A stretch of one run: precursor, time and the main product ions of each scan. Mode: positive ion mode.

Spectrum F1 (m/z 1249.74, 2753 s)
884.6656:999|1046.7671:667|885.7508:300|1047.7522:251|730.2570:46

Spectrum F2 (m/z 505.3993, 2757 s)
487.5511:999|459.3512:389|361.3788:202|123.1558:154|140.0735:116|370.7868:106
235.1781:102|470.5086:101|321.6776:98|323.2676:94|163.1347:92|305.3199:90
377.2306:90|488.6559:87|133.0690:70|124.9799:52|255.1502:46|372.1402:46

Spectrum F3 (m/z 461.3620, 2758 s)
149.0235:999|120.9954:371|167.0339:98|102.9847:86|219.1018:66|149.0597:65
109.1009:50|123.1165:48

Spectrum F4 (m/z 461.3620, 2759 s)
307.1761:999|321.2176:885|141.1178:419|289.1586:332|443.4306:329|85.1012:328
99.0781:268|166.9716:193|149.0958:188|303.2166:168|209.1306:143|191.0737:128
405.3670:126|83.0866:117|121.0257:92|444.3530:61|97.1359:41

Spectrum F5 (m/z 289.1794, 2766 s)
106.0861:999|289.1760:581|228.2045:428|107.0891:368|269.1402:266|162.9723:238
236.9058:214

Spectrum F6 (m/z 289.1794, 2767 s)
271.2866:999|229.2234:338|272.3381:257|227.0742:249|163.1597:225|177.1302:181
253.1896:178|123.1255:165|247.2999:142|129.0217:137|243.1628:108|95.1148:99
228.0657:98|217.1394:96|139.0342:92|135.1413:83|219.0424:74|246.1251:69

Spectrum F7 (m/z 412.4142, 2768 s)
377.4131:999|394.4197:690|395.4659:486|338.4197:182|359.3369:162|167.2114:151
123.1497:96|352.3984:70|366.4526:68|301.0555:59|298.2814:54|370.4159:50
356.3879:45|326.3366:41

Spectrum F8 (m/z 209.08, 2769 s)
149.0208:999|191.0224:887|167.1825:533

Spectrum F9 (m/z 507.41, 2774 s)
489.4931:999|461.3574:130|471.5117:115|451.3383:72|448.4149:68|462.4469:67
447.5409:60|490.4981:48|488.5520:43

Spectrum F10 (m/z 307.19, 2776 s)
149.0137:999|167.0665:331|289.1914:275|141.1806:211|99.0833:90|251.0988:59

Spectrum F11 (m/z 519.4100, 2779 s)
501.5370:999|463.2585:341

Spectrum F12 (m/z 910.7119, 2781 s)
283.0191:999|284.0230:142|650.5241:107|628.5396:89|283.2627:69|255.2313:67
341.3051:51

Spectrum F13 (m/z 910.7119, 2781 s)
650.5862:999|651.6081:461|283.0033:219|649.5522:140|628.6567:91|629.5213:64
283.9767:44|311.2842:44

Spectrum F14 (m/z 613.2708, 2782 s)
596.3026:999|239.2413:526|340.0362:273|595.6252:247|557.4803:43|594.3690:41

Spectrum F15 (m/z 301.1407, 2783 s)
301.1414:999|240.2324:194|245.0818:29|271.9572:24|115.1326:21|175.8482:19

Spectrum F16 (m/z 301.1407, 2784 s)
283.2610:999|240.2967:662|284.2577:454|227.2775:368|177.2197:358|241.2809:193
245.2376:186|161.0390:116|215.1244:87|235.1906:67|201.2551:65|196.0643:62
123.0934:45|155.0633:45|113.1282:43

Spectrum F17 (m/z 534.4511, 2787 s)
516.5784:999|517.3305:573|447.4455:259|476.4865:115|479.3465:114|498.7076:104
422.3378:103|492.5120:98|423.2232:76|390.4561:75|389.2269:69|366.2506:65
171.1597:61|504.7906:58|309.8091:55|518.3207:55|474.3131:53|377.2613:51

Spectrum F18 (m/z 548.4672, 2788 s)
530.5697:999|493.2299:804|531.5235:373|512.5143:136|457.4705:112|210.1890:97
529.8365:68|488.3423:65|502.5478:64|487.5087:55|532.5412:53|265.2358:51
205.1198:50|418.4250:50|264.2616:49|513.2998:46|394.3901:43|378.3431:43

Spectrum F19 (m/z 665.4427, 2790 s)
541.4781:999|540.4757:401|647.4216:371|146.9821:287|591.3596:258|535.2979:208
553.3033:131|495.2654:117|347.2591:107|497.2386:103|551.3243:101|149.0600:69
479.2384:68|609.3588:57|607.3930:51|552.2916:45

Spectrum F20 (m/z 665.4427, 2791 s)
647.4803:999|609.3475:397|541.5075:233|591.4018:121|553.3734:42

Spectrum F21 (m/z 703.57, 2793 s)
184.0564:999|185.0613:290|685.6729:162|186.0877:111

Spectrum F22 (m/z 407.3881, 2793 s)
113.0598:999|109.1012:875|123.1169:807|137.1327:695|151.1484:558|95.0854:489
155.1070:408|137.0963:380|123.0806:343|407.3880:337|97.1010:311|127.0755:303
111.1168:276|165.1641:273|151.1120:262|179.1434:249|165.1273:230|141.0911:229

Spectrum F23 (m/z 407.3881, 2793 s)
389.4323:999|323.3113:287|281.2558:284|267.2441:248|295.2343:240|225.1911:201
239.2281:198|309.3238:193|361.4008:192|253.2300:180|337.3553:169|351.3531:147
211.1701:140|197.1566:115|169.1651:109|151.1580:106|333.3714:94|137.1301:90

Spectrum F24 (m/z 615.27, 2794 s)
598.3330:999|239.2197:322|597.6350:266|341.9844:126|341.1089:84|596.5697:79
607.3433:60|240.2802:41

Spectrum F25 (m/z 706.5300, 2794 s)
184.0736:999|185.0771:248|186.0779:113|124.9999:62

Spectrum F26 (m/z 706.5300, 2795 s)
184.0386:999|185.0276:270|186.1227:100

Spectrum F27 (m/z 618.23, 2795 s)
618.2274:999|104.1070:86|95.0850:55|109.1014:38|561.3251:33|361.2898:32
137.1305:31|478.4055:29|402.9393:28|291.0511:28|143.0071:27|265.9563:27

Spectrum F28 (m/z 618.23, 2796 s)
599.5469:999|600.5461:969|562.4968:343|601.5204:319|560.7548:260|559.4777:230
308.1663:184|561.4658:175|583.5767:175|581.6842:153|309.1678:123|505.5576:110
266.2686:103|279.3361:102|543.4826:94|580.8908:90|221.2545:90|557.9915:86

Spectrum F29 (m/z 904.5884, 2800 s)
887.7427:999|886.5466:738|818.6439:570|869.7206:430|719.6464:410|297.2647:348
849.9031:334|817.6529:327|284.3246:291|605.7345:281|718.6448:281|759.1072:240
469.3901:200|764.6699:191|885.2758:189|844.7640:186|441.2927:176|428.3165:173

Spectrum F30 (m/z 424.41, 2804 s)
407.4232:999|369.3460:131|368.2510:102|378.3587:64

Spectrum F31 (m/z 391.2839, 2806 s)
149.0129:999|279.1521:778|113.1306:259|167.0646:248|261.1887:117|373.3870:85

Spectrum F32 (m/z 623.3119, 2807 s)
606.2725:999|267.2023:681|567.2814:471|322.0032:466|605.5992:205|604.7944:74
511.2242:64|249.2197:49

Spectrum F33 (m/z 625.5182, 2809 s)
339.2895:999|625.5194:477|95.0854:459|119.0855:293|109.1011:274|121.1012:273
91.0540:254|203.1798:249|133.1013:223|135.1169:196|105.0698:193|93.0697:177
97.1010:168|265.2526:167|107.0855:140|131.0856:118|393.2995:110|149.1326:109

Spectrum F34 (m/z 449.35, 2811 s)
291.1477:999|141.1294:968|290.2193:900|142.1571:706|289.2241:446|85.1063:434
309.1657:349|99.1026:347|431.4901:296|308.2095:273|86.1088:209|143.1428:198
100.0807:190|149.0126:113|307.1982:96|391.4057:81|150.0087:69|151.0862:52

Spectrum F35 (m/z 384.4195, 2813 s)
366.4439:999|356.4287:899|212.2724:666|268.2743:68|240.2553:49|323.3586:49

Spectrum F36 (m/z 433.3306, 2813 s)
149.0235:999|149.0602:72|123.1168:57|109.1011:47

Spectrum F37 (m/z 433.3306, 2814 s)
289.1038:999|275.0622:948|141.1100:733|127.0665:640|85.0740:471|149.0330:433
307.1506:356|415.3558:273|293.1448:268|99.0541:201|375.3882:52|416.4030:50
167.1216:45|377.3771:42

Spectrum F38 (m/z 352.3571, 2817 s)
334.3129:999|97.1339:781|125.1205:503|335.3503:470|284.3134:401|296.2805:388
282.3304:186|226.2566:181|268.2636:165|212.2698:147|310.2927:123|198.2258:114
123.1354:94|311.2292:85|195.2503:83|316.2769:70|307.2772:67|156.1416:66

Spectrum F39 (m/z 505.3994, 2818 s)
359.4283:999|445.6516:887|497.4132:879|459.9414:814|477.5462:419|486.5794:384
377.4353:378|277.1193:372|271.3407:364|133.0883:363|354.7201:324|254.2416:310
405.4029:284|289.1790:283|475.5790:275|449.4359:239|163.0526:229|378.1307:216

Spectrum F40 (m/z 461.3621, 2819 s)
307.1575:999|141.1148:959|321.1657:908|289.1334:879|303.0961:644|99.1181:627
155.0981:597|85.1171:501|149.0021:176|83.0817:139|167.0114:127|288.1666:55
209.1059:54|191.0572:47|443.3673:44|113.0752:44|97.0304:41

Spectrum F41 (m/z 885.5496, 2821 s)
625.5551:999|283.1649:53|339.2213:46|269.2203:42

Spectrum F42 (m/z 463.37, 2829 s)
445.4370:999|141.1486:402|323.2304:359|309.1748:356|291.1823:347|142.1734:343
290.2295:334|85.1202:324|305.1144:312|99.1070:290|322.1778:276|304.1797:258
308.1875:223|407.2538:203|289.2055:181|446.2737:161|338.3959:153|123.0731:118

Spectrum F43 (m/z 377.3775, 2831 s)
359.3499:999|167.1443:376|191.2099:344|123.1113:200|109.0343:139|149.1650:128
319.3213:105|377.3748:99|177.1351:95|125.0859:93|97.0324:91|111.1209:91
95.0564:90|121.1518:86|233.2031:85|165.1979:67|137.1173:61|163.1652:60

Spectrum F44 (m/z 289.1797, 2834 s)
271.3329:999|205.0912:403|229.1293:349|135.1723:340|149.1702:240|129.0938:181
227.1783:162|243.1582:157|201.1821:148|179.0800:143|88.0134:139|192.0795:127
272.1940:121|176.1876:120|163.1998:100|228.2710:96|175.1739:86|114.0879:83

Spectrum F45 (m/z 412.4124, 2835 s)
394.4549:999|377.4246:989|395.4026:609|359.3901:140|167.1979:125|123.0973:91
352.3672:77|146.0336:69|366.4535:68|393.7740:50|301.1056:45

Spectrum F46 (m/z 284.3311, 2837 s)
266.2435:999|267.2274:365|256.1422:225|199.9637:214|224.1895:142|228.2120:130
268.2549:97|178.0248:84|226.1410:82|223.0086:60|112.0828:52|111.0468:50
214.2098:47

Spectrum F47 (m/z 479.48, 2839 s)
462.3899:999|461.4674:743|151.1306:379|443.4840:285|193.1708:285|123.0927:263
111.0890:225|137.1076:208|125.1405:202|179.1766:148|423.2402:128|191.1861:112
207.2082:96|433.4603:92|153.1798:90|140.1270:82|434.4380:77|233.2914:75

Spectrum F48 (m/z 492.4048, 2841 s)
256.3007:999|149.0232:741|474.4273:599|446.4395:301|418.3681:214|109.1010:146
118.0216:135|172.9984:131|237.7567:125|209.1345:122|388.6977:116|274.2328:116
104.0373:115

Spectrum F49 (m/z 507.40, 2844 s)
489.4767:999|462.3672:620|461.3781:167|451.3224:158|471.4574:86|490.5182:63
447.5054:63|409.2783:52

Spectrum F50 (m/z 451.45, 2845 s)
433.4583:999|151.1551:190|415.4491:171|193.1840:143|123.1206:129|109.1310:117
125.0410:113|165.2029:91|111.1089:89|391.4416:89|291.2969:54|95.1109:53
140.1440:44|293.1585:43

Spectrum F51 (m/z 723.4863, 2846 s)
540.4748:999|184.0733:376|664.4667:320|146.9817:117|185.0770:77|186.0774:43

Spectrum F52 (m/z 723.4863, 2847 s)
664.5669:999|540.5923:74|706.6985:73|705.7075:53|184.0776:53

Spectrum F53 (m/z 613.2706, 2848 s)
596.2650:999|239.2860:567|340.0885:242|595.5886:175

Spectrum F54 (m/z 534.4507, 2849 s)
516.5674:999|517.4140:390|479.2522:389|447.4738:205|476.4494:187|499.3360:175
461.4349:107|478.4866:91|498.4561:86|325.3442:82|432.4163:78|474.4869:77
487.9450:72|423.2088:70|293.2397:67|422.3830:57|334.1895:57|458.4733:56

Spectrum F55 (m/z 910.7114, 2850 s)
283.0191:999|283.2635:293|255.2323:152|284.0234:140|650.5207:135|311.2948:134
628.5381:101|342.3093:57|133.0864:56|227.1990:47|265.0086:42|341.3039:41

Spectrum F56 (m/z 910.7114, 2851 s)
650.5968:999|651.6661:606|283.1260:451|649.6935:205|311.2510:110|628.5347:74
255.2234:66|284.2177:61|893.9231:54|880.7465:54

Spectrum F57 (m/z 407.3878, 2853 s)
113.0597:999|109.1011:873|123.1169:814|137.1326:739|151.1483:639|95.0853:514
137.0962:407|155.1068:400|407.3880:356|123.0805:334|127.0754:333|165.1640:300
97.1010:299|141.0910:291|179.1433:281|111.1167:274|389.3781:262|151.1119:258

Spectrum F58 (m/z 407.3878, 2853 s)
389.3828:999|323.2947:308|267.2302:291|281.2535:284|295.2012:243|309.2900:233
239.2070:225|253.2132:221|225.1933:221|361.3973:205|337.2868:182|197.1327:157
351.3206:153|211.1333:144|169.1116:120|151.1420:114|183.1427:111|165.1412:104

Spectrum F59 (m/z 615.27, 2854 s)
598.3452:999|239.2648:353|597.6852:267|342.0650:151|241.2947:122|596.6365:69
607.1313:52|340.0353:45

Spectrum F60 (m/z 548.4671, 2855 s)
530.5127:999|531.3954:520|457.4838:287|493.3631:257|225.2400:181|512.6749:126
502.5271:125|473.4050:98|227.2501:97|415.4649:77|205.2232:72|377.4025:67
492.4485:67|487.5115:63|211.1493:54|488.5819:50|490.5017:49|518.6726:43

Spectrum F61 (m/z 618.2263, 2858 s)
599.5908:999|600.5846:792|601.5295:225|543.4700:202|559.6521:198|560.5953:120
506.4633:116|582.5476:113|581.6124:112|544.7377:94|561.8273:83|583.4249:80
539.5769:80|341.3676:69|554.8347:69|562.6096:66|476.3733:58|515.4974:56

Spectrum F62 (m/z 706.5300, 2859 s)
184.0735:999|185.0771:235|186.0779:101

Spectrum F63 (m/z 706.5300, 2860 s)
184.0610:999|185.0286:282|186.0661:107

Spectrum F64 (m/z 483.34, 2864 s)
466.4525:999|465.4206:445|329.2616:259|343.2242:224|464.5696:224|427.3054:132
447.4739:94|475.0571:68|451.3501:62|171.0353:58|239.3020:56|352.9020:49
450.4607:42

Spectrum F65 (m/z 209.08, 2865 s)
149.0526:999|191.0730:959|167.0818:492|182.2234:56|139.1202:48

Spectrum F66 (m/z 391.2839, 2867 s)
149.0318:999|279.1436:884|167.0894:218|261.1511:140|373.4168:82

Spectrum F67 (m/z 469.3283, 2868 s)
329.1875:999|451.4235:682|450.4947:404|452.4640:240|217.0892:233|413.3731:135
412.4532:108|189.1270:104|371.3515:100|399.4685:80|231.2004:60|343.3997:60
297.3096:56|423.4579:55|330.2403:53|315.3163:51|213.2178:51|353.3947:49

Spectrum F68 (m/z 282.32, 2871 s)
247.2879:999|264.3207:440|208.1250:300|207.1674:199|212.2713:152|206.1807:114
184.2282:65|137.1412:55|152.1530:50|123.1219:42|142.1793:42|124.1555:42

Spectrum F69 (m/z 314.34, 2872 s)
296.3454:999|297.2674:184

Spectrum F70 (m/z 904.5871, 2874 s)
887.7473:999|886.8169:828|719.9373:502|551.4411:305|227.2435:279|441.1938:234
605.6887:206|874.1455:186|565.5704:181|630.9220:162|875.2670:151|845.8947:146
471.5474:146|657.4340:134|869.7864:130|323.1708:130|859.6075:129|866.2892:127

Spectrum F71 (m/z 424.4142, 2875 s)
406.4185:999|407.3788:802|369.0820:289|379.3888:112|365.3597:102|396.4722:100
368.2494:92|366.4362:80|284.3268:75|340.3752:65|389.3686:45|351.3981:41

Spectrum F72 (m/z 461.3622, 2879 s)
289.1746:999|141.1277:986|303.0659:913|155.1643:614|99.0979:519|85.1092:480
307.1784:451|321.1700:375|149.0171:124|83.1163:110|113.1010:62|167.0898:43
97.0687:41

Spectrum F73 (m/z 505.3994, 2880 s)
487.5187:999|449.3321:349|447.5121:224|496.8317:110|488.4219:92|379.3053:87
251.2632:82|460.4381:79|223.1920:72|247.2750:68|221.0675:64|362.3505:61
148.9765:61|486.7004:59|365.3570:57|227.2763:55|266.2338:50|125.0198:49

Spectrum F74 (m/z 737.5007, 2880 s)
227.2011:999|255.2324:993|256.2357:462|228.2043:401|184.0737:283|283.2641:63
199.1696:54|185.0777:43

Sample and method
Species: Homo sapiens
Acquired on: LTQ Orbitrap Velos
Time: 36 h
Material: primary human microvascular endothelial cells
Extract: MPLEx chloroform phase (lipids)
Treatment: mock infection
Method: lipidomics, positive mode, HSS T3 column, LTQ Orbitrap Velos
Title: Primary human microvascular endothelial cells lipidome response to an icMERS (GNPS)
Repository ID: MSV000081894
